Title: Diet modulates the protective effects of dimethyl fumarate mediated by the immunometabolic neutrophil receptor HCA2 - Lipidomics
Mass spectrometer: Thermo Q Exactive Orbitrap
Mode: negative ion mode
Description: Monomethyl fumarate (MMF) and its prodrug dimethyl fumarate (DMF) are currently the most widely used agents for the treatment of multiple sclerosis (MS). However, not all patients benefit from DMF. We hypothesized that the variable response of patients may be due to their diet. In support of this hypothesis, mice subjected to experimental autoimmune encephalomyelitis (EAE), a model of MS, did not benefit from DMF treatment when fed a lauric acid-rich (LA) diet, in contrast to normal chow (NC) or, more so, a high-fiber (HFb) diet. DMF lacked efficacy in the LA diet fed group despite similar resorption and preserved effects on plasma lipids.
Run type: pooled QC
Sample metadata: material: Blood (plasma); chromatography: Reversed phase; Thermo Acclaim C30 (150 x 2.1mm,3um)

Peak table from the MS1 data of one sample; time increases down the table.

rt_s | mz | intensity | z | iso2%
781 | 2883.710 | 7.2e4 | 1 | 96
781 | 1954.130 | 6.9e4 | 1 | -
781 | 1082.561 | 6.9e4 | - | -
781 | 2046.130 | 6.8e4 | - | -
781 | 2179.128 | 6.7e4 | - | -
781 | 2181.100 | 5.2e4 | - | -
784 | 1059.623 | 3.3e5 | 1 | -
784 | 1195.600 | 1.7e5 | - | -
784 | 2096.127 | 1.5e5 | 1 | 67
784 | 1121.548 | 1.4e5 | 1 | -
784 | 908.641 | 1.3e5 | 1 | -
784 | 1250.486 | 1.3e5 | - | -
784 | 1189.533 | 1.0e5 | 1 | -
784 | 1318.476 | 9.1e4 | - | -
784 | 2166.113 | 8.5e4 | - | -
784 | 1390.528 | 8.4e4 | - | -
784 | 1167.530 | 8.2e4 | - | -
784 | 2110.131 | 6.7e4 | 1 | -
784 | 2087.097 | 6.6e4 | - | -
784 | 810.567 | 6.4e4 | - | -
784 | 2174.068 | 5.7e4 | - | -
784 | 2155.083 | 5.5e4 | 1 | -
786 | 1308.521 | 3.6e5 | 1 | -
786 | 1094.530 | 3.0e5 | 1 | -
786 | 1162.517 | 2.0e5 | 1 | 50
786 | 1127.610 | 1.9e5 | 1 | -
786 | 1186.562 | 1.7e5 | 1 | -
786 | 1254.551 | 1.4e5 | 1 | -
786 | 1322.538 | 1.4e5 | 1 | -
786 | 1298.492 | 1.2e5 | 1 | -
786 | 2232.091 | 9.6e4 | 1 | 52
786 | 1257.520 | 8.3e4 | 1 | -
786 | 1234.515 | 7.5e4 | 1 | -
786 | 1302.502 | 6.9e4 | - | -
786 | 1458.517 | 6.2e4 | 1 | -
786 | 1331.572 | 5.9e4 | - | -
786 | 1434.467 | 5.8e4 | - | -
786 | 2300.077 | 5.5e4 | - | -
786 | 803.568 | 4.3e4 | - | -
788 | 1376.508 | 2.6e5 | 1 | 17
788 | 1230.504 | 1.6e5 | 1 | 47
788 | 1444.498 | 1.5e5 | 1 | -
788 | 1512.486 | 1.2e5 | 1 | -
788 | 1263.585 | 8.1e4 | 1 | -
789 | 826.645 | 3.4e5 | 1 | 18
789 | 1366.480 | 9.3e4 | - | -
789 | 1211.805 | 6.4e4 | - | -
789 | 1648.465 | 5.5e4 | - | -
789 | 1391.532 | 5.5e4 | - | -
789 | 1436.465 | 4.2e4 | - | -
789 | 1326.516 | 4.1e4 | - | -
789 | 1454.451 | 3.8e4 | - | -
789 | 1387.471 | 3.6e4 | 1 | -
789 | 1312.513 | 3.1e4 | - | -
791 | 1480.892 | 3.4e5 | 1 | 76
791 | 780.639 | 2.0e5 | 1 | -
791 | 1580.476 | 7.1e4 | - | -
791 | 1165.796 | 6.1e4 | - | -
791 | 1502.455 | 5.0e4 | - | -
791 | 1393.499 | 4.8e4 | - | -
791 | 818.620 | 4.1e4 | - | -
791 | 709.555 | 3.1e4 | - | -
793 | 928.572 | 8.8e4 | 1 | -
793 | 996.560 | 7.4e4 | 1 | -
793 | 1548.879 | 5.7e4 | 1 | 101
793 | 1064.547 | 4.6e4 | - | -
793 | 1368.477 | 4.3e4 | - | -
793 | 1332.497 | 3.4e4 | - | -
793 | 1461.488 | 3.4e4 | - | -
793 | 1715.229 | 3.3e4 | - | -
794 | 796.551 | 8.8e4 | 1 | -
794 | 864.538 | 4.7e4 | - | -
794 | 932.528 | 3.9e4 | - | -
794 | 499.417 | 3.3e4 | - | -
794 | 872.643 | 3.2e4 | - | -
794 | 1000.514 | 3.0e4 | - | -
794 | 1646.232 | 3.0e4 | - | -
794 | 992.586 | 2.9e4 | - | -
796 | 790.601 | 1.3e5 | 1 | 33
796 | 868.613 | 6.9e4 | 1 | -
796 | 972.670 | 5.4e4 | - | -
796 | 1237.576 | 4.9e4 | 1 | -
796 | 819.621 | 3.4e4 | - | -
796 | 912.540 | 3.3e4 | - | -
796 | 1783.210 | 3.0e4 | - | -
798 | 897.637 | 3.0e5 | 1 | 13
798 | 754.624 | 2.9e5 | 1 | 14
798 | 994.603 | 2.8e5 | 1 | 18
798 | 776.564 | 2.4e5 | 1 | 16
798 | 1062.592 | 2.1e5 | 1 | 20
798 | 769.626 | 2.0e5 | 1 | 15
798 | 798.606 | 2.0e5 | 1 | -
798 | 1130.579 | 1.7e5 | 1 | -
798 | 965.624 | 1.7e5 | 1 | 15
798 | 1033.612 | 1.4e5 | 1 | 16
798 | 1198.567 | 1.1e5 | 1 | -
798 | 866.632 | 1.1e5 | 1 | -
798 | 950.616 | 9.5e4 | 1 | 30
798 | 1101.599 | 9.0e4 | 1 | -
798 | 1266.554 | 8.6e4 | 1 | -
